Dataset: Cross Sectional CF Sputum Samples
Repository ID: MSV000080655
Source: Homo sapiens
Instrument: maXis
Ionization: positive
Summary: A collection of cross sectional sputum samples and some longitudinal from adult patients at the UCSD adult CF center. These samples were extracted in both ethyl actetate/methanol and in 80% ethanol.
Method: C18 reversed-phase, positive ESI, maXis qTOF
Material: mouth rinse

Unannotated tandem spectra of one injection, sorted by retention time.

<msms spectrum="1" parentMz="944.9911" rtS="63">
<mz>213.1462 239.0636 527.8531 555.9406 694.7912 712.5672 894.6601 907.7171 941.6213 945.0013</mz>
<intensity>45 41 46 49 55 61 51 43 41 100</intensity>
</msms>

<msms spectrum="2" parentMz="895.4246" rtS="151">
<mz>128.0608 155.0547 241.0845 252.1169 437.7372 632.2149 634.2968 652.3052 759.2845 895.4200</mz>
<intensity>16 28 16 28 38 16 26 26 16 100</intensity>
</msms>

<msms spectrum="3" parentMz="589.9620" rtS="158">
<mz>65.8919 157.0690 185.0711 186.0713 208.0597 244.1098 323.1614 380.1815 380.2196 531.4998</mz>
<intensity>14 27 15 17 14 100 13 14 20 14</intensity>
</msms>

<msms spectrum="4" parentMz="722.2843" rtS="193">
<mz>133.0322 239.1100 248.0713 336.1152 372.0882 411.1436 524.2141 554.7277 557.2120 647.7597</mz>
<intensity>63 16 70 23 100 34 31 17 17 16</intensity>
</msms>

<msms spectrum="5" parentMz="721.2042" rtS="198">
<mz>213.0426 226.1032 240.0577 283.1289 294.1031 295.1109 372.0880 373.0962 394.0911 447.1259</mz>
<intensity>18 9 12 11 16 8 100 12 10 8</intensity>
</msms>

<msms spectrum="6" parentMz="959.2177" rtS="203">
<mz>86.0611 204.7748 211.1214 222.0467 286.1628 287.1627 385.2339 386.2317 666.6249 868.2442</mz>
<intensity>14 12 20 12 100 27 27 13 12 13</intensity>
</msms>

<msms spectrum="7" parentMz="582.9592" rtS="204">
<mz>110.0372 197.1038 205.0788 263.1229 264.1314 266.1390 321.1181 392.1668 526.2397 551.2963</mz>
<intensity>29 25 27 100 44 26 25 30 31 24</intensity>
</msms>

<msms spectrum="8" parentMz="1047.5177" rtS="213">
<mz>168.0248 209.0760 244.1103 244.1470 293.1026 372.1747 390.2230 476.1757 778.3831 857.4025</mz>
<intensity>17 12 100 12 16 16 13 14 16 13</intensity>
</msms>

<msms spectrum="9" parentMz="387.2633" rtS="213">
<mz>132.0928 139.0493 151.0077 178.0948 179.1114 205.1098 214.0673 223.1138 263.0640 310.0699</mz>
<intensity>12 14 13 32 12 100 14 13 16 13</intensity>
</msms>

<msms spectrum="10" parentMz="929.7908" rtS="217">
<mz>181.0431 226.0982 279.1198 334.2078 362.0477 408.1712 504.2388 602.2921 710.8383 728.3610</mz>
<intensity>15 28 100 15 16 14 21 16 16 15</intensity>
</msms>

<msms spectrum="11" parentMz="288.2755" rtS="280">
<mz>88.0380 90.0470 106.0531 107.0628 115.9665 130.9686 204.1550 241.2296 248.1396 288.2745</mz>
<intensity>46 11 30 10 8 10 7 10 7 100</intensity>
</msms>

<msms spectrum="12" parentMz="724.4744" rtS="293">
<mz>288.2685 310.2570 437.1858 438.1894 439.1889 441.1911 455.2023</mz>
<intensity>4 7 100 36 14 7 5</intensity>
</msms>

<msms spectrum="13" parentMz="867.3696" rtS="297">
<mz>119.0533 140.0383 149.9320 330.9923 437.1793 453.1601 454.1648 455.1579 461.2851 726.3354</mz>
<intensity>10 11 11 10 34 100 31 11 12 10</intensity>
</msms>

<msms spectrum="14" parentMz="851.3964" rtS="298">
<mz>158.9024 166.0720 437.1850 438.1903 439.1954 808.0111</mz>
<intensity>4 4 100 34 7 10</intensity>
</msms>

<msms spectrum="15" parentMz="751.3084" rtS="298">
<mz>88.0391 184.0492 333.7033 337.0929 338.1010 437.1852 438.1881 440.1938 507.9131 578.5145</mz>
<intensity>9 10 10 24 9 100 34 12 9 9</intensity>
</msms>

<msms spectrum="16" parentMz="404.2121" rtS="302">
<mz>101.0272 147.0907 174.9911 175.0200 175.9945 231.0591 275.0547 331.1186 332.1233 387.1815</mz>
<intensity>8 7 98 8 15 19 14 100 25 11</intensity>
</msms>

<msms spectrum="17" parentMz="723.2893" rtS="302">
<mz>99.9583 337.0928 338.0958 339.0936 387.1794 409.1632 411.1571 437.1858 438.1872 703.4382</mz>
<intensity>12 100 39 16 13 58 12 47 13 12</intensity>
</msms>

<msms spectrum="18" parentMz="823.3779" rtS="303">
<mz>184.0525 210.1355 409.1657 437.1855 438.1880</mz>
<intensity>14 4 6 100 31</intensity>
</msms>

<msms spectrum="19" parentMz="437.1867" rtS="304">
<mz>119.0554 120.0534 143.0520 157.0274 249.0551 259.0746 303.1045 304.1102 371.8808 437.1859</mz>
<intensity>5 2 3 3 3 7 29 4 3 100</intensity>
</msms>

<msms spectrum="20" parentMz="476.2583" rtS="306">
<mz>91.0139 107.0529 119.0536 119.0771 135.0528 147.0390 172.0591 178.1044 281.1238 437.1690</mz>
<intensity>13 43 100 13 31 13 16 14 17 14</intensity>
</msms>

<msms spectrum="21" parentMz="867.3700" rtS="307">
<mz>437.1797 453.1595 454.1638 455.1584</mz>
<intensity>6 100 33 13</intensity>
</msms>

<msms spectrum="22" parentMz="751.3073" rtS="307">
<mz>337.0934 437.1861 438.1903 439.1940</mz>
<intensity>11 100 29 10</intensity>
</msms>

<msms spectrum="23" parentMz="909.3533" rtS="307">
<mz>184.0734 229.9971 437.1855 438.1880 495.1461 496.2424 497.1389 499.1561 629.5425 714.0330</mz>
<intensity>7 7 100 32 27 9 7 7 7 6</intensity>
</msms>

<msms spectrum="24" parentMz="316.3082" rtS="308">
<mz>85.0623 88.0383 104.9993 106.0551 109.0304 149.0313 150.0365 258.2497 269.2527 316.3080</mz>
<intensity>15 24 41 13 16 42 13 14 14 100</intensity>
</msms>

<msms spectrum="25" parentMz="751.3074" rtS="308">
<mz>337.0916 338.0930 339.0975 437.1865 438.1899 439.1882</mz>
<intensity>23 8 5 100 46 7</intensity>
</msms>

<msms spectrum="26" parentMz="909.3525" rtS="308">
<mz>155.0883 171.0539 193.0220 315.1812 336.6987 437.1857 438.1885 495.1437 496.1439 497.1526</mz>
<intensity>6 6 7 6 6 100 36 15 14 12</intensity>
</msms>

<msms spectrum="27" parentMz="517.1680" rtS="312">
<mz>104.0756 107.0544 133.0578 184.0543 326.7308 371.2101 386.6656 437.2064 515.2688 517.1646</mz>
<intensity>12 13 17 10 9 11 10 9 9 100</intensity>
</msms>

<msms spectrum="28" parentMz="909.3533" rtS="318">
<mz>283.0077 437.1842 438.1862 439.1861 491.1209 495.1473 495.2598 496.1511 497.1482 499.1498</mz>
<intensity>5 100 24 12 6 24 5 4 11 10</intensity>
</msms>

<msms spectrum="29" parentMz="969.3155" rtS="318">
<mz>287.0825 312.1706 357.1923 380.0254 437.1865 438.1852 439.1971 516.5828 558.1478 794.3432</mz>
<intensity>6 6 6 8 100 40 13 6 6 7</intensity>
</msms>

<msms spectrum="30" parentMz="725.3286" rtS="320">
<mz>309.1537 311.1147 313.1198 329.1112 330.2981 337.0891 384.3199 437.1846 438.1917 439.1914</mz>
<intensity>11 47 14 11 10 14 12 100 16 11</intensity>
</msms>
